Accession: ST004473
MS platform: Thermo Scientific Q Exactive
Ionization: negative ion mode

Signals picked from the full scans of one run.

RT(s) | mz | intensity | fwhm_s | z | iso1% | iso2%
167 | 301.983 | 1.6e6 | 22 | - | - | -
167 | 74.940 | 8.8e5 | 21 | - | - | -
167 | 108.920 | 7.6e5 | 16 | - | - | -
167 | 162.843 | 6.9e5 | 14 | - | - | -
167 | 407.989 | 5.4e5 | 17 | - | - | -
167 | 382.486 | 4.9e5 | 12 | - | - | -
167 | 490.490 | 3.6e5 | 13 | - | - | -
167 | 384.483 | 3.1e5 | 10 | - | - | -
168 | 355.985 | 8.7e5 | 17 | - | - | -
168 | 127.943 | 5.1e5 | 13 | - | - | -
168 | 463.988 | 4.8e5 | 12 | - | - | -
168 | 127.017 | 3.5e5 | 14 | - | - | -
168 | 280.237 | 3.3e5 | 22 | - | - | -
168 | 408.988 | 3.2e5 | 13 | - | - | -
168 | 354.986 | 1.0e6 | 19 | - | - | -
168 | 250.977 | 9.1e5 | 21 | - | - | -
168 | 164.840 | 6.2e5 | 12 | - | - | -
168 | 489.491 | 3.3e5 | 12 | - | - | -
168 | 330.482 | 8.5e5 | 18 | - | - | -
169 | 329.483 | 1.2e6 | 20 | - | - | -
169 | 199.970 | 6.1e5 | 21 | - | - | -
169 | 305.977 | 5.2e5 | 19 | - | - | -
169 | 146.967 | 2.6e5 | 16 | - | - | -
169 | 381.488 | 3.2e5 | 11 | - | - | -
169 | 488.493 | 2.9e5 | 14 | - | - | -
169 | 328.485 | 9.3e5 | 17 | - | - | -
170 | 282.252 | 2.9e5 | 20 | - | - | -
170 | 352.989 | 2.9e5 | 17 | - | - | -
170 | 166.836 | 2.2e5 | 3 | - | - | -
170 | 299.986 | 7.6e5 | 20 | - | - | -
170 | 358.980 | 5.1e5 | 16 | - | - | -
170 | 248.980 | 1.4e6 | 22 | - | - | -
170 | 410.985 | 2.7e5 | 13 | - | - | -
170 | 332.479 | 2.3e5 | 14 | - | - | -
170 | 460.993 | 6.4e5 | 24 | - | - | -
170 | 327.486 | 4.9e5 | 17 | - | - | -
171 | 189.041 | 6.0e5 | 23 | - | - | -
172 | 297.099 | 2.7e5 | 11 | - | - | -
172 | 491.488 | 2.4e5 | 14 | - | - | -
172 | 597.495 | 2.3e5 | 15 | - | - | -
173 | 254.080 | 3.3e5 | 22 | - | - | -
173 | 167.071 | 2.2e5 | 14 | - | - | -
173 | 331.480 | 5.3e5 | 19 | - | - | -
173 | 792.533 | 4.3e5 | 25 | - | - | -
174 | 252.974 | 3.2e5 | 21 | - | - | -
174 | 246.982 | 8.6e5 | 22 | - | - | -
174 | 838.007 | 2.1e5 | 13 | 1 | 56 | -
174 | 464.302 | 6.7e5 | 13 | 1 | 36 | -
174 | 816.533 | 1.0e6 | 26 | 1 | 50 | -
174 | 92.035 | 4.1e5 | 25 | - | - | -
174 | 622.998 | 2.2e5 | 11 | - | - | -
174 | 623.996 | 2.1e5 | 16 | - | - | -
175 | 103.040 | 5.2e5 | 27 | - | - | -
175 | 218.104 | 1.7e6 | 19 | - | - | -
175 | 117.019 | 5.5e5 | 30 | - | - | -
175 | 841.536 | 3.8e5 | 24 | - | - | -
175 | 99.009 | 2.4e5 | 18 | - | - | -
175 | 83.050 | 2.1e5 | 21 | - | - | -
176 | 88.004 | 2.3e5 | 29 | - | - | -
176 | 101.024 | 1.2e6 | 34 | - | - | -
176 | 131.071 | 3.0e5 | 25 | - | - | -
176 | 144.870 | 2.7e5 | 19 | - | - | -
176 | 100.023 | 2.4e5 | 20 | - | - | -
177 | 75.009 | 1.3e6 | 36 | - | - | -
177 | 818.530 | 4.1e5 | 25 | - | - | -
177 | 117.056 | 3.3e5 | 37 | - | - | -
177 | 158.082 | 4.2e5 | 23 | - | - | -
178 | 77.015 | 2.7e5 | 23 | - | - | -
179 | 128.035 | 4.8e5 | 29 | - | - | -
179 | 146.867 | 2.6e5 | 19 | - | - | -
179 | 105.038 | 3.3e5 | 22 | - | - | -
179 | 108.029 | 3.3e5 | 19 | - | - | -
180 | 123.048 | 5.3e5 | 20 | - | - | -
180 | 131.035 | 3.0e5 | 25 | - | - | -
180 | 277.129 | 2.8e5 | 23 | - | - | -
180 | 844.566 | 2.3e5 | 26 | - | - | -
181 | 217.003 | 2.3e5 | 16 | - | - | -
181 | 121.031 | 2.7e5 | 23 | - | - | -
182 | 118.970 | 2.4e5 | 38 | - | - | -
182 | 116.973 | 7.0e5 | 38 | - | - | -
182 | 330.919 | 2.4e5 | 23 | - | - | -
183 | 134.047 | 2.7e5 | 48 | - | - | -
183 | 122.033 | 2.4e5 | 77 | - | - | -
183 | 208.935 | 6.1e5 | 28 | - | - | -
183 | 167.066 | 2.2e5 | 35 | - | - | -
184 | 96.922 | 6.9e5 | 52 | - | - | -
184 | 159.086 | 2.9e5 | 27 | - | - | -
184 | 116.072 | 7.5e5 | 50 | - | - | -
184 | 198.954 | 2.8e5 | 27 | - | - | -
184 | 210.932 | 2.5e5 | 26 | - | - | -
184 | 200.932 | 2.1e5 | 35 | - | - | -
185 | 130.087 | 1.3e6 | 51 | - | - | -
186 | 840.577 | 3.1e5 | 35 | - | - | -
190 | 94.981 | 3.1e5 | 39 | - | - | -
190 | 138.020 | 2.3e5 | 80 | - | - | -
191 | 119.017 | 2.9e5 | 51 | - | - | -
192 | 106.041 | 3.0e5 | 1 | - | - | -
193 | 86.000 | 1.5e6 | 28 | - | - | -
193 | 179.038 | 3.4e5 | 39 | - | - | -
195 | 120.038 | 2.4e5 | 57 | - | - | -
196 | 159.066 | 2.8e5 | 7 | - | - | -
198 | 106.041 | 3.4e5 | 1 | - | - | -
204 | 87.045 | 3.3e5 | 128 | - | - | -
204 | 175.025 | 2.5e5 | 20 | - | - | -
206 | 514.284 | 2.5e5 | 7 | - | - | -
208 | 159.066 | 3.1e5 | 7 | - | - | -
209 | 95.025 | 3.6e5 | 8 | - | - | -
209 | 578.302 | 2.9e5 | 7 | 1 | 33 | 30
209 | 530.302 | 2.7e5 | 7 | 1 | 28 | 37
212 | 198.954 | 2.5e5 | 12 | - | - | -
215 | 330.919 | 2.4e5 | 11 | - | - | -
216 | 219.176 | 2.4e5 | 106 | 1 | 16 | -
220 | 280.237 | 2.8e5 | 9 | - | - | -
221 | 279.615 | 2.5e5 | 9 | 2 | 47 | -
222 | 281.249 | 1.5e6 | 12 | 1 | 19 | -
222 | 279.233 | 1.4e6 | 10 | - | - | -
222 | 130.066 | 2.5e5 | 15 | - | - | -
223 | 144.046 | 1.5e6 | 21 | 1 | 9 | -
223 | 126.905 | 2.6e5 | 30 | - | - | -
223 | 248.582 | 2.3e5 | 8 | - | - | -
223 | 319.241 | 3.4e5 | 15 | 1 | 19 | 31
223 | 159.064 | 1.6e6 | 19 | 1 | 5 | -
223 | 135.045 | 7.3e5 | 24 | - | - | -
223 | 325.185 | 6.5e5 | 24 | - | - | -
223 | 269.249 | 3.8e5 | 13 | - | - | -
224 | 339.200 | 4.6e5 | 24 | - | - | -
224 | 396.349 | 2.7e5 | 18 | 1 | 28 | -
224 | 393.278 | 6.9e5 | 22 | 1 | 25 | -
224 | 291.210 | 2.5e5 | 11 | - | - | -
225 | 248.080 | 7.8e5 | 9 | - | - | -
225 | 106.041 | 2.2e5 | 1 | - | - | -
225 | 311.169 | 7.8e5 | 24 | - | - | -
225 | 253.218 | 6.7e5 | 11 | 1 | 19 | -
225 | 297.153 | 4.1e5 | 24 | 1 | 18 | -
227 | 208.986 | 2.3e5 | 21 | - | - | -
227 | 395.275 | 2.2e5 | 21 | - | - | -
228 | 241.218 | 5.8e5 | 10 | - | - | -
228 | 255.197 | 4.7e5 | 11 | 1 | 19 | -
228 | 265.148 | 3.2e5 | 23 | - | - | -
229 | 98.949 | 8.8e5 | 9 | - | - | -
229 | 100.946 | 2.6e5 | 9 | - | - | -
230 | 227.202 | 9.2e5 | 10 | 1 | 16 | -
230 | 106.041 | 2.6e5 | 1 | - | - | -
231 | 146.025 | 3.2e5 | 26 | - | - | -
232 | 273.098 | 4.4e5 | 21 | - | - | -
232 | 118.001 | 2.1e5 | 161 | - | - | -
233 | 199.170 | 8.6e5 | 9 | 1 | 14 | -
233 | 329.153 | 3.5e5 | 9 | 1 | 24 | 30
233 | 297.244 | 2.4e5 | 12 | - | - | -
233 | 293.176 | 9.9e5 | 8 | 1 | 20 | -
233 | 245.067 | 3.0e5 | 15 | - | - | -
233 | 275.114 | 2.7e5 | 17 | - | - | -
233 | 223.997 | 4.2e5 | 11 | - | - | -
233 | 277.130 | 3.0e5 | 17 | - | - | -
234 | 229.145 | 5.3e5 | 12 | 1 | 14 | -
235 | 171.030 | 2.2e5 | 10 | - | - | -
235 | 289.130 | 9.0e5 | 8 | 1 | 14 | -
235 | 215.056 | 3.5e5 | 12 | - | - | -
235 | 253.085 | 2.8e5 | 14 | - | - | -
236 | 269.213 | 4.6e5 | 9 | - | - | -
236 | 116.004 | 3.3e5 | 154 | - | - | -
237 | 217.108 | 4.3e5 | 9 | - | - | -
237 | 171.139 | 7.9e5 | 7 | 1 | 11 | -
237 | 243.160 | 3.9e5 | 7 | 1 | 16 | -
237 | 299.260 | 3.0e5 | 6 | - | - | -
237 | 244.138 | 2.8e5 | 6 | - | - | -
237 | 172.041 | 2.3e5 | 15 | - | - | -
238 | 299.078 | 3.6e5 | 7 | - | - | -
238 | 311.127 | 2.7e5 | 8 | - | - | -
238 | 309.111 | 2.6e5 | 8 | - | - | -
238 | 241.181 | 2.5e5 | 6 | - | - | -
238 | 243.088 | 3.3e5 | 13 | - | - | -
239 | 117.019 | 1.0e6 | 11 | - | - | -
239 | 161.009 | 6.9e5 | 9 | - | - | -
239 | 148.040 | 5.4e5 | 21 | - | - | -
239 | 239.093 | 2.9e5 | 8 | - | - | -
239 | 189.004 | 1.6e6 | 9 | 1 | 8 | -
239 | 253.145 | 5.6e5 | 5 | 1 | 15 | -
239 | 275.150 | 2.3e5 | 7 | - | - | -
239 | 179.035 | 4.8e5 | 7 | - | - | -
240 | 227.166 | 1.1e6 | 5 | 1 | 15 | -
240 | 271.228 | 2.5e5 | 5 | - | - | -
240 | 143.108 | 1.4e6 | 5 | 1 | 8 | -
240 | 301.130 | 4.6e5 | 7 | - | - | -
240 | 185.082 | 4.5e5 | 8 | - | - | -
240 | 335.163 | 4.3e5 | 5 | - | - | -
240 | 177.041 | 4.2e5 | 8 | - | - | -
240 | 333.092 | 3.8e5 | 5 | - | - | -
240 | 313.203 | 3.3e5 | 5 | - | - | -
240 | 211.134 | 3.3e5 | 5 | - | - | -
240 | 299.114 | 3.2e5 | 10 | - | - | -
240 | 283.192 | 3.2e5 | 7 | - | - | -
240 | 343.177 | 3.0e5 | 6 | - | - | -
240 | 149.061 | 2.7e5 | 5 | - | - | -
240 | 159.030 | 2.6e5 | 15 | - | - | -
240 | 159.103 | 2.5e5 | 6 | - | - | -
240 | 202.091 | 1.6e6 | 4 | - | - | -
240 | 299.187 | 1.3e6 | 5 | 1 | 17 | -
240 | 255.088 | 1.1e6 | 8 | 1 | 15 | -
240 | 265.075 | 8.6e5 | 5 | - | - | -
240 | 271.119 | 7.4e5 | 7 | 1 | 14 | -
240 | 512.269 | 5.6e5 | 6 | 1 | 32 | -
240 | 241.012 | 5.0e5 | 6 | - | - | -
240 | 555.273 | 4.8e5 | 4 | 1 | 31 | -
240 | 299.150 | 4.8e5 | 6 | - | - | -
240 | 287.114 | 4.7e5 | 10 | - | - | -
240 | 123.045 | 4.7e5 | 7 | - | - | -
240 | 315.146 | 3.8e5 | 9 | - | - | -
240 | 359.172 | 3.7e5 | 6 | - | - | -
240 | 269.176 | 3.6e5 | 5 | - | - | -
240 | 241.031 | 3.5e5 | 6 | - | - | -
240 | 189.041 | 3.4e5 | 19 | - | - | -
240 | 201.041 | 3.4e5 | 7 | - | - | -
240 | 271.155 | 3.3e5 | 8 | - | - | -
240 | 229.072 | 3.3e5 | 12 | - | - | -
240 | 313.166 | 3.2e5 | 6 | - | - | -
240 | 285.171 | 3.1e5 | 6 | - | - | -
240 | 297.171 | 2.9e5 | 5 | - | - | -
240 | 369.301 | 2.9e5 | 6 | - | - | -
240 | 287.187 | 2.9e5 | 5 | - | - | -
240 | 238.068 | 2.8e5 | 4 | - | - | -
240 | 313.131 | 2.7e5 | 7 | - | - | -
240 | 315.182 | 2.5e5 | 12 | - | - | -
240 | 317.125 | 2.3e5 | 8 | - | - | -
240 | 329.161 | 2.3e5 | 8 | - | - | -
240 | 341.197 | 2.3e5 | 6 | - | - | -
240 | 217.072 | 2.3e5 | 16 | - | - | -
240 | 327.146 | 2.3e5 | 6 | - | - | -
240 | 331.140 | 2.2e5 | 9 | - | - | -
240 | 271.083 | 2.1e5 | 12 | - | - | -
240 | 395.148 | 2.1e5 | 5 | - | - | -
241 | 255.160 | 5.8e5 | 4 | 1 | 15 | -
241 | 227.093 | 5.5e5 | 7 | - | - | -
241 | 283.155 | 4.9e5 | 5 | - | - | -
241 | 163.077 | 3.6e5 | 5 | - | - | -
241 | 197.082 | 3.5e5 | 7 | - | - | -
241 | 283.119 | 2.9e5 | 7 | - | - | -
241 | 169.051 | 2.7e5 | 12 | - | - | -
241 | 249.127 | 2.5e5 | 5 | - | - | -
241 | 287.150 | 2.4e5 | 6 | - | - | -
241 | 285.098 | 2.3e5 | 10 | - | - | -
241 | 229.181 | 2.3e5 | 4 | - | - | -
241 | 297.099 | 2.2e5 | 7 | - | - | -
241 | 241.145 | 1.6e6 | 4 | 1 | 14 | -
241 | 259.119 | 1.5e6 | 7 | 1 | 13 | -
241 | 229.108 | 1.1e6 | 9 | 1 | 12 | -
241 | 257.140 | 7.1e5 | 6 | 1 | 13 | -
241 | 167.035 | 6.9e5 | 7 | - | - | -
241 | 259.083 | 5.9e5 | 10 | - | - | -
241 | 145.087 | 5.4e5 | 7 | - | - | -
241 | 113.061 | 4.4e5 | 7 | - | - | -
241 | 241.108 | 4.3e5 | 8 | - | - | -
241 | 185.046 | 3.8e5 | 11 | - | - | -
241 | 285.135 | 3.5e5 | 7 | - | - | -
241 | 325.106 | 2.4e5 | 12 | - | - | -
241 | 303.109 | 2.3e5 | 10 | - | - | -
242 | 257.103 | 1.3e6 | 6 | 1 | 14 | -
242 | 129.092 | 1.2e6 | 5 | 1 | 8 | -
242 | 157.051 | 1.1e6 | 6 | 1 | 10 | -
242 | 243.124 | 9.6e5 | 5 | 1 | 13 | -
242 | 507.273 | 8.2e5 | 5 | 1 | 29 | -
242 | 231.088 | 6.8e5 | 15 | - | - | -
242 | 199.134 | 6.7e5 | 5 | - | - | -
242 | 187.061 | 4.6e5 | 11 | - | - | -
242 | 239.129 | 4.0e5 | 4 | - | - | -
242 | 269.103 | 3.6e5 | 7 | - | - | -
242 | 255.124 | 3.5e5 | 6 | - | - | -
242 | 201.113 | 3.3e5 | 5 | - | - | -
242 | 201.077 | 3.0e5 | 17 | - | - | -
242 | 297.135 | 2.8e5 | 9 | - | - | -
242 | 277.122 | 2.7e5 | 6 | - | - | -
242 | 357.156 | 2.5e5 | 7 | - | - | -
242 | 203.056 | 2.4e5 | 18 | - | - | -
242 | 199.061 | 2.4e5 | 9 | - | - | -
242 | 335.127 | 2.2e5 | 5 | - | - | -
242 | 125.061 | 2.2e5 | 11 | - | - | -
242 | 840.577 | 8.2e5 | 5 | 1 | 56 | 14
242 | 233.103 | 6.7e5 | 7 | - | - | -
242 | 187.098 | 6.0e5 | 6 | - | - | -
242 | 762.509 | 4.2e5 | 5 | 1 | 53 | -
242 | 227.129 | 4.2e5 | 5 | - | - | -
242 | 185.118 | 4.2e5 | 10 | - | - | -
242 | 840.532 | 1.1e6 | 7 | 1 | 53 | 36
242 | 334.252 | 7.0e5 | 5 | 1 | 21 | 32
242 | 864.577 | 5.9e5 | 5 | 1 | 50 | -
242 | 245.103 | 5.2e5 | 12 | - | - | -
242 | 844.566 | 4.8e5 | 8 | 1 | 49 | 39
242 | 868.608 | 3.0e5 | 5 | 1 | 58 | -
242 | 183.066 | 2.7e5 | 13 | - | - | -
242 | 738.509 | 2.3e5 | 5 | 1 | 47 | -
242 | 136.077 | 2.3e5 | 5 | - | - | -
243 | 203.093 | 2.8e5 | 7 | - | - | -
243 | 269.080 | 2.1e5 | 6 | - | - | -
243 | 134.895 | 1.1e6 | 14 | - | - | -
243 | 817.536 | 9.3e5 | 7 | 1 | 73 | -
243 | 313.100 | 5.6e5 | 5 | - | - | -
243 | 90.019 | 5.4e5 | 14 | - | - | -
243 | 333.111 | 4.4e5 | 5 | 1 | 20 | 31
244 | 98.967 | 1.4e6 | 17 | - | - | -
244 | 71.014 | 1.0e6 | 27 | - | - | -
244 | 816.576 | 4.0e5 | 6 | 1 | 53 | -
244 | 145.014 | 3.3e5 | 16 | - | - | -
244 | 136.892 | 3.8e5 | 12 | - | - | -
244 | 159.066 | 2.4e5 | 16 | - | - | -
245 | 819.533 | 3.1e5 | 7 | - | - | -
245 | 792.533 | 9.8e5 | 7 | 1 | 42 | 36
245 | 426.186 | 5.1e5 | 6 | 1 | 26 | 31
246 | 218.104 | 2.7e5 | 45 | - | - | -
247 | 121.041 | 2.5e5 | 13 | - | - | -
249 | 181.062 | 2.9e5 | 13 | - | - | -
255 | 330.919 | 2.7e5 | 106 | - | - | -
265 | 106.041 | 3.2e5 | 2 | - | - | -
267 | 332.059 | 2.3e5 | 32 | - | - | -
274 | 106.041 | 2.7e5 | 2 | - | - | -
279 | 106.041 | 2.9e5 | 2 | - | - | -
286 | 252.942 | 2.3e5 | 132 | - | - | -
289 | 106.041 | 2.4e5 | 1 | - | - | -
316 | 171.103 | 9.4e5 | 24 | - | - | -
329 | 199.098 | 3.0e5 | 51 | - | - | -
333 | 106.041 | 3.9e5 | 2 | - | - | -
350 | 803.337 | 2.6e5 | 3 | - | - | -
351 | 106.041 | 2.9e5 | 2 | - | - | -
355 | 514.285 | 4.1e5 | 37 | - | - | -
358 | 106.041 | 3.4e5 | 3 | - | - | -
366 | 623.997 | 2.9e5 | 20 | - | - | -
366 | 642.995 | 2.2e5 | 4 | - | - | -
372 | 836.675 | 4.2e5 | 67 | - | - | -
372 | 98.949 | 4.8e5 | 93 | - | - | -
373 | 785.669 | 3.0e5 | 6 | - | - | -
379 | 204.043 | 1.2e6 | 73 | 1 | 11 | -
379 | 169.070 | 4.3e5 | 58 | - | - | -
388 | 839.005 | 3.2e5 | 24 | - | - | -
388 | 411.318 | 2.3e5 | 6 | - | - | -
389 | 640.999 | 2.9e5 | 39 | - | - | -
389 | 801.340 | 2.7e5 | 32 | - | - | -
389 | 206.040 | 4.1e5 | 69 | - | - | -
390 | 587.995 | 2.3e5 | 37 | - | - | -
391 | 518.655 | 2.7e5 | 27 | - | - | -
392 | 426.988 | 5.2e5 | 87 | - | - | -
393 | 839.338 | 3.4e5 | 67 | - | - | -
393 | 730.003 | 3.0e5 | 18 | - | - | -
393 | 697.996 | 2.4e5 | 24 | - | - | -
395 | 767.336 | 2.3e5 | 13 | - | - | -
395 | 604.997 | 2.1e5 | 3 | - | - | -
398 | 554.657 | 2.2e5 | 13 | - | - | -
399 | 802.005 | 2.9e5 | 34 | - | - | -
399 | 640.333 | 2.4e5 | 27 | - | - | -
401 | 694.002 | 5.8e5 | 40 | - | - | -
401 | 838.672 | 4.0e5 | 20 | - | - | -
401 | 785.004 | 3.6e5 | 22 | 1 | 33 | -
401 | 106.041 | 2.5e5 | 2 | - | - | -
401 | 552.659 | 4.7e5 | 67 | - | - | -
401 | 515.327 | 3.4e5 | 49 | - | - | -
401 | 427.654 | 6.0e5 | 80 | - | - | -
401 | 696.665 | 4.4e5 | 72 | - | - | -
401 | 836.509 | 2.2e5 | 7 | - | - | -
403 | 693.336 | 4.3e5 | 37 | - | - | -
403 | 641.664 | 3.0e5 | 33 | - | - | -
403 | 658.667 | 2.6e5 | 25 | - | - | -
403 | 408.655 | 2.3e5 | 4 | - | - | -
404 | 784.338 | 3.4e5 | 44 | - | - | -
404 | 802.671 | 3.4e5 | 13 | - | - | -
404 | 425.657 | 2.7e5 | 39 | - | - | -
404 | 692.670 | 3.0e5 | 59 | - | - | -
404 | 463.655 | 3.4e5 | 46 | - | - | -
404 | 550.662 | 3.1e5 | 24 | - | - | -
405 | 445.988 | 5.0e5 | 86 | - | - | -
405 | 730.668 | 2.2e5 | 8 | - | - | -
405 | 70.965 | 2.2e5 | 73 | - | - | -
405 | 589.327 | 2.2e5 | 14 | - | - | -
405 | 587.329 | 2.1e5 | 38 | - | - | -
406 | 410.652 | 2.6e5 | 19 | - | - | -
406 | 145.070 | 2.1e5 | 67 | - | - | -
407 | 800.674 | 2.3e5 | 8 | - | - | -
407 | 481.323 | 4.2e5 | 34 | - | - | -
407 | 553.325 | 4.1e5 | 71 | - | - | -
407 | 837.008 | 3.1e5 | 52 | - | - | -
408 | 570.993 | 2.5e5 | 19 | - | - | -
408 | 803.337 | 2.4e5 | 19 | - | - | -
408 | 461.658 | 2.2e5 | 33 | - | - | -
408 | 783.672 | 3.1e5 | 59 | - | - | -
409 | 500.988 | 4.5e5 | 69 | - | - | -
409 | 464.321 | 2.8e5 | 46 | - | - | -
409 | 496.328 | 2.7e5 | 42 | - | - | -
409 | 515.993 | 9.8e5 | 92 | - | - | -
409 | 836.010 | 5.4e5 | 54 | - | - | -
409 | 659.332 | 2.7e5 | 21 | - | - | -
409 | 588.661 | 2.2e5 | 2 | - | - | -
410 | 786.335 | 3.0e5 | 7 | - | - | -
411 | 241.031 | 2.7e5 | 9 | - | - | -
412 | 544.318 | 3.9e5 | 4 | 1 | 35 | 36
412 | 504.310 | 3.3e5 | 4 | - | - | -
412 | 296.617 | 3.0e5 | 3 | - | - | -
412 | 528.309 | 4.6e5 | 4 | 1 | 32 | -
412 | 582.378 | 4.1e5 | 4 | 1 | 29 | -
412 | 508.341 | 4.0e5 | 5 | 1 | 28 | -
412 | 514.285 | 1.4e6 | 4 | 1 | 28 | 20
412 | 476.279 | 1.1e6 | 4 | 1 | 28 | -
412 | 568.268 | 3.3e5 | 4 | - | - | -
412 | 605.324 | 2.5e5 | 5 | - | - | -
